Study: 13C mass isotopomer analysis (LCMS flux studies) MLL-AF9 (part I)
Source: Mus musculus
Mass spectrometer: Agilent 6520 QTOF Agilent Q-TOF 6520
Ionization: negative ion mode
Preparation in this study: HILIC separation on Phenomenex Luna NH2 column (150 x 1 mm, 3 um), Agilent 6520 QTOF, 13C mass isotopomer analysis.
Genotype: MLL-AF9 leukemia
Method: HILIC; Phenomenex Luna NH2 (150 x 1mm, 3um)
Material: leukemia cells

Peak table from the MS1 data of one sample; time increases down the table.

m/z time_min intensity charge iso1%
583.155 8.56 1.8e3 - -
301.996 8.56 1.6e3 - -
635.529 8.56 1.4e3 - -
445.223 8.56 1.3e3 - -
249.030 8.57 5.0e3 - -
311.086 8.57 2.2e3 - -
192.057 8.57 2.2e3 - -
820.603 8.57 1.5e3 - -
387.066 8.57 1.5e3 - -
405.069 8.59 1.4e3 - -
838.492 8.61 1.9e3 - -
582.151 8.61 1.5e3 - -
173.091 8.61 1.3e3 - -
444.235 8.61 1.3e3 - -
821.631 8.61 1.3e3 - -
192.997 8.61 1.3e3 - -
650.458 8.62 1.9e3 - -
599.251 8.64 1.7e3 - -
288.985 8.64 1.7e3 - -
661.560 8.66 1.6e3 - -
225.086 8.67 1.4e3 - -
244.129 8.69 2.2e3 - -
796.540 8.69 1.8e3 - -
401.057 8.69 1.6e3 - -
445.228 8.69 1.5e3 - -
677.534 8.69 1.4e3 - -
849.627 8.71 3.1e3 1 56
181.045 8.71 2.6e3 - -
598.499 8.71 2.4e3 - -
443.234 8.71 2.1e3 - -
201.087 8.71 1.3e3 - -
171.138 8.72 1.6e3 - -
347.087 8.72 1.3e3 - -
171.040 8.74 3.2e3 - -
605.292 8.74 2.4e3 - -
129.042 8.74 1.6e3 - -
808.554 8.74 1.6e3 - -
466.143 8.74 1.3e3 - -
580.075 8.74 1.3e3 - -
249.032 8.77 4.4e3 - -
689.495 8.77 3.6e3 1 35
271.155 8.77 1.3e3 - -
218.993 8.79 2.5e3 - -
782.548 8.79 2.2e3 - -
289.059 8.79 1.7e3 - -
793.537 8.79 1.5e3 - -
831.576 8.79 1.3e3 - -
839.459 8.81 1.5e3 - -
760.514 8.82 1.5e3 - -
767.553 8.84 2.1e3 - -
203.096 8.84 2.0e3 - -
302.055 8.84 1.6e3 - -
821.560 8.84 1.5e3 - -
437.265 8.86 2.5e3 - -
131.081 8.87 1.5e3 - -
510.318 8.89 2.6e3 - -
728.549 8.89 2.4e3 - -
629.277 8.89 1.6e3 1 48
235.180 8.89 1.4e3 - -
781.550 8.91 3.9e3 - -
313.112 8.91 2.9e3 - -
365.052 8.91 2.0e3 - -
302.052 8.91 1.7e3 - -
160.059 8.92 3.0e3 - -
283.263 8.94 2.7e3 - -
401.115 8.96 1.6e3 - -
765.544 8.97 5.1e3 - -
189.041 8.97 4.7e3 - -
522.282 8.97 3.8e3 1 37
172.094 8.97 1.7e3 - -
272.127 8.99 1.3e3 - -
172.061 9.01 2.4e3 - -
852.611 9.01 1.5e3 - -
255.232 9.02 4.1e3 - -
667.602 9.02 2.7e3 - -
755.546 9.02 1.6e3 - -
254.961 9.02 1.3e3 - -
339.034 9.02 1.3e3 - -
365.135 9.04 5.7e3 1 23
747.514 9.04 4.3e3 - -
160.061 9.04 3.4e3 - -
655.341 9.04 3.0e3 1 37
638.209 9.04 2.2e3 - -
327.031 9.06 4.6e3 - -
126.019 9.06 2.7e3 - -
401.109 9.06 1.5e3 - -
661.556 9.06 1.4e3 - -
445.131 9.07 2.3e3 - -
329.094 9.07 1.3e3 - -
144.030 9.09 1.9e3 - -
400.125 9.09 1.6e3 - -
670.609 9.09 1.3e3 - -
388.132 9.09 1.3e3 - -
702.535 9.09 1.3e3 - -
517.145 9.09 1.3e3 - -
249.030 9.11 5.1e3 - -
214.029 9.11 3.6e3 - -
660.559 9.11 2.8e3 - -
289.062 9.11 1.8e3 - -
261.055 9.11 1.7e3 - -
697.172 9.11 1.6e3 1 45
438.163 9.11 1.5e3 - -
864.600 9.11 1.3e3 - -
520.262 9.11 1.3e3 - -
328.033 9.11 1.2e3 - -
465.145 9.12 3.0e3 - -
713.186 9.12 1.7e3 - -
199.069 9.12 1.5e3 - -
389.121 9.12 1.3e3 - -
711.319 9.14 4.6e3 - -
203.102 9.14 4.1e3 - -
157.025 9.14 3.7e3 - -
821.556 9.14 1.9e3 - -
366.138 9.14 1.4e3 - -
445.229 9.14 1.4e3 - -
515.279 9.14 1.3e3 - -
913.580 9.16 3.9e3 - -
503.097 9.16 2.6e3 - -
364.150 9.16 2.5e3 - -
822.584 9.16 1.7e3 - -
347.092 9.16 1.5e3 - -
520.268 9.16 1.5e3 - -
423.096 9.16 1.4e3 - -
661.542 9.17 2.6e3 - -
631.508 9.17 1.4e3 - -
770.538 9.17 1.3e3 - -
659.545 9.19 5.5e3 - -
321.081 9.19 3.3e3 - -
254.079 9.19 3.1e3 - -
695.174 9.19 2.2e3 - -
671.467 9.19 1.6e3 - -
141.017 9.19 1.5e3 - -
304.063 9.19 1.5e3 - -
701.509 9.19 1.4e3 - -
789.599 9.19 1.3e3 - -
496.267 9.21 4.1e3 1 33
399.051 9.21 3.1e3 - -
675.491 9.21 2.0e3 - -
712.322 9.21 1.9e3 - -
820.624 9.21 1.8e3 - -
330.085 9.21 1.4e3 - -
647.464 9.22 4.6e3 - -
914.586 9.22 2.1e3 1 50
391.286 9.22 1.8e3 - -
718.502 9.22 1.2e3 - -
579.076 9.24 3.3e3 - -
217.006 9.24 1.7e3 - -
821.594 9.24 1.5e3 - -
633.493 9.24 1.5e3 - -
291.096 9.24 1.5e3 - -
864.587 9.24 1.5e3 - -
772.523 9.26 3.6e3 - -
160.063 9.26 1.4e3 - -
217.083 9.26 1.3e3 - -
849.644 9.27 4.0e3 1 52
840.404 9.27 2.6e3 - -
251.103 9.27 2.0e3 - -
648.467 9.27 1.8e3 1 44
389.119 9.27 1.5e3 - -
343.155 9.27 1.3e3 - -
808.568 9.27 1.3e3 1 59
400.053 9.29 2.5e3 - -
271.098 9.29 1.8e3 - -
755.545 9.29 1.4e3 - -
162.838 9.31 1.5e3 - -
130.042 9.32 5.1e3 - -
276.050 9.32 1.2e3 - -
180.056 9.34 2.6e3 - -
401.048 9.34 1.9e3 - -
406.157 9.34 1.8e3 - -
745.549 9.34 1.6e3 - -
417.320 9.34 1.3e3 - -
874.374 9.36 1.7e3 1 48
414.198 9.36 1.5e3 - -
217.080 9.36 1.5e3 - -
571.495 9.36 1.3e3 - -
130.040 9.37 5.0e3 - -
400.181 9.37 3.1e3 - -
716.517 9.37 1.9e3 - -
808.577 9.37 1.3e3 - -
509.224 9.39 3.8e3 - -
230.113 9.39 2.6e3 - -
773.527 9.39 1.9e3 - -
229.084 9.39 1.5e3 - -
545.203 9.41 1.8e3 - -
229.081 9.41 1.4e3 - -
438.163 9.41 1.3e3 - -
134.060 9.44 2.9e3 - -
152.994 9.44 1.3e3 - -
869.411 9.46 1.4e3 - -
715.184 9.46 1.2e3 - -
744.548 9.49 3.0e3 - -
314.135 9.49 1.3e3 - -
176.047 9.49 1.3e3 - -
339.029 9.49 1.2e3 - -
285.098 9.51 2.4e3 1 21
185.014 9.51 1.4e3 - -
517.149 9.51 1.4e3 - -
191.003 9.51 1.3e3 - -
70.030 9.52 3.1e3 - -
115.025 9.52 1.5e3 - -
191.001 9.54 2.0e3 - -
258.918 9.54 1.7e3 - -
271.153 9.54 1.3e3 - -
510.229 9.54 1.3e3 - -
95.024 9.56 4.3e3 - -
119.035 9.56 2.8e3 - -
179.053 9.56 1.5e3 - -
660.570 9.57 2.0e3 - -
998.479 9.57 1.3e3 - -
189.003 9.59 5.3e3 - -
326.030 9.59 2.6e3 - -
143.106 9.59 2.1e3 - -
445.222 9.59 1.7e3 - -
715.511 9.62 4.9e3 - -
868.408 9.66 2.5e3 - -
326.034 9.66 2.2e3 - -
229.081 9.67 1.6e3 - -
217.005 9.69 2.2e3 - -
164.037 9.71 2.6e3 - -
850.640 9.72 1.7e3 - -
350.107 9.72 1.4e3 - -
872.688 9.72 1.3e3 - -
659.546 9.74 4.3e3 - -
185.054 9.74 2.2e3 - -
235.180 9.74 1.7e3 - -
389.122 9.74 1.6e3 - -
471.224 9.74 1.5e3 - -
864.592 9.76 1.3e3 1 48
580.080 9.77 1.7e3 - -
274.052 9.79 3.5e3 - -
217.008 9.79 2.4e3 - -
822.586 9.79 1.5e3 - -
330.126 9.79 1.5e3 - -
347.088 9.81 2.0e3 - -
740.520 9.82 5.4e3 - -
344.145 9.82 3.2e3 - -
443.234 9.82 2.0e3 - -
836.627 9.82 1.7e3 - -
141.016 9.82 1.7e3 - -
189.085 9.84 2.8e3 - -
645.449 9.84 2.7e3 1 43
660.561 9.84 1.9e3 - -
195.035 9.84 1.8e3 - -
281.115 9.86 2.1e3 - -
285.097 9.86 1.9e3 - -
701.507 9.86 1.4e3 - -
822.598 9.87 1.5e3 - -
685.351 9.87 1.4e3 - -
674.485 9.89 2.0e3 - -
276.049 9.89 1.6e3 - -
599.233 9.89 1.5e3 - -
820.612 9.89 1.5e3 - -
276.932 9.89 1.2e3 - -
581.074 9.91 2.1e3 - -
648.467 9.91 2.1e3 - -
368.245 9.91 1.9e3 - -
661.537 9.91 1.9e3 1 50
271.099 9.91 1.6e3 - -
466.126 9.91 1.5e3 - -
296.008 9.91 1.3e3 - -
523.110 9.91 1.2e3 - -
194.038 9.92 4.7e3 - -
193.037 9.94 2.0e3 - -
306.071 9.94 1.6e3 - -
633.492 9.94 1.4e3 - -
155.007 9.96 2.4e3 - -
326.034 9.96 2.2e3 - -
850.646 9.96 1.9e3 - -
143.102 9.96 1.8e3 - -
271.155 9.96 1.3e3 - -
741.525 9.97 2.4e3 - -
626.251 9.97 1.8e3 2 53
837.544 9.97 1.8e3 - -
792.550 9.97 1.3e3 1 60
171.077 9.97 1.2e3 - -
673.480 9.99 4.6e3 - -
256.059 9.99 2.9e3 - -
871.686 9.99 2.2e3 - -
805.985 9.99 1.9e3 - -
631.507 9.99 1.4e3 - -
281.112 10.01 2.6e3 1 31
763.562 10.01 1.8e3 - -
220.092 10.01 1.6e3 - -
862.601 10.02 1.9e3 - -
699.496 10.02 1.7e3 - -
122.071 10.02 1.4e3 - -
260.919 10.04 1.4e3 - -
155.064 10.06 3.1e3 - -
463.201 10.06 1.9e3 - -
306.077 10.06 1.4e3 - -
288.906 10.07 1.5e3 - -
749.527 10.07 1.3e3 - -
175.050 10.09 5.5e3 - -
762.556 10.09 3.7e3 - -
818.577 10.09 1.9e3 - -
660.556 10.09 1.9e3 - -
330.102 10.11 1.7e3 - -
821.610 10.11 1.6e3 - -
389.122 10.11 1.5e3 - -
273.127 10.11 1.4e3 - -
286.911 10.14 2.5e3 - -
391.287 10.14 1.6e3 - -
345.089 10.16 4.5e3 - -
272.006 10.16 3.4e3 - -
218.088 10.16 2.4e3 - -
288.070 10.16 1.8e3 - -
242.043 10.16 1.7e3 - -
334.058 10.16 1.4e3 - -
372.136 10.16 1.4e3 - -
125.071 10.16 1.3e3 - -
389.125 10.16 1.3e3 - -
259.922 10.17 2.0e3 - -
619.433 10.17 1.9e3 - -
140.011 10.19 3.3e3 - -
237.087 10.19 2.4e3 - -
699.495 10.19 1.4e3 - -
215.051 10.21 3.8e3 - -
423.094 10.21 2.2e3 - -
141.016 10.21 1.9e3 - -
285.097 10.21 1.8e3 - -
248.048 10.21 1.7e3 - -
331.105 10.22 3.2e3 - -
812.535 10.22 2.7e3 1 32
155.060 10.22 2.2e3 - -
330.128 10.22 2.2e3 - -
177.034 10.22 1.6e3 - -
332.068 10.24 3.4e3 - -
768.532 10.24 1.8e3 - -
208.027 10.24 1.3e3 - -
393.274 10.26 1.8e3 - -
390.129 10.26 1.5e3 - -
256.089 10.27 4.7e3 - -
723.512 10.27 4.0e3 - -
274.051 10.27 3.7e3 - -
137.035 10.27 2.7e3 - -
748.522 10.27 2.1e3 - -
316.062 10.27 1.6e3 - -
776.905 10.27 1.3e3 - -
684.601 10.31 2.4e3 - -
261.055 10.31 2.2e3 - -
369.102 10.31 1.3e3 - -
837.541 10.32 1.5e3 - -
836.628 10.32 1.5e3 - -
177.031 10.32 1.4e3 - -
776.570 10.32 1.4e3 - -
175.055 10.34 4.6e3 - -
317.094 10.34 1.8e3 - -
821.605 10.34 1.5e3 - -
598.278 10.34 1.2e3 - -
864.575 10.36 2.6e3 - -
466.155 10.36 1.3e3 - -
333.096 10.36 1.3e3 - -
347.090 10.37 2.4e3 - -
383.113 10.39 3.8e3 1 38
289.064 10.41 1.7e3 - -
238.006 10.41 1.4e3 - -
239.003 10.42 4.7e3 - -
306.074 10.42 1.7e3 - -
406.159 10.42 1.4e3 - -
175.052 10.44 5.2e3 - -
388.131 10.44 2.6e3 - -
332.071 10.44 2.3e3 - -
423.094 10.44 1.9e3 - -
248.045 10.44 1.8e3 - -
208.031 10.44 1.2e3 - -
330.124 10.46 1.9e3 - -
822.587 10.46 1.4e3 - -
819.592 10.46 1.2e3 - -
445.128 10.49 1.4e3 - -
588.541 10.49 1.3e3 - -
316.980 10.51 2.8e3 - -
465.147 10.51 2.5e3 - -
234.924 10.51 1.5e3 - -
724.513 10.51 1.4e3 1 47
267.098 10.52 2.9e3 - -
837.550 10.52 1.6e3 - -
192.957 10.52 1.5e3 - -
303.078 10.52 1.3e3 - -
128.034 10.54 2.7e3 - -
159.844 10.54 1.7e3 - -
828.609 10.54 1.5e3 - -
356.992 10.54 1.3e3 - -
820.592 10.54 1.3e3 - -
432.118 10.56 3.4e3 - -
198.953 10.56 2.0e3 - -
397.145 10.56 1.6e3 - -
762.541 10.57 3.1e3 - -
329.093 10.57 2.6e3 - -
321.128 10.57 1.8e3 - -
234.921 10.57 1.6e3 - -
161.841 10.57 1.6e3 - -
242.077 10.59 1.7e3 - -
372.135 10.59 1.3e3 - -
256.093 10.61 2.7e3 - -
347.092 10.61 1.7e3 - -
214.915 10.61 1.5e3 - -
331.918 10.61 1.4e3 - -
276.930 10.62 2.0e3 - -
745.553 10.62 1.5e3 - -
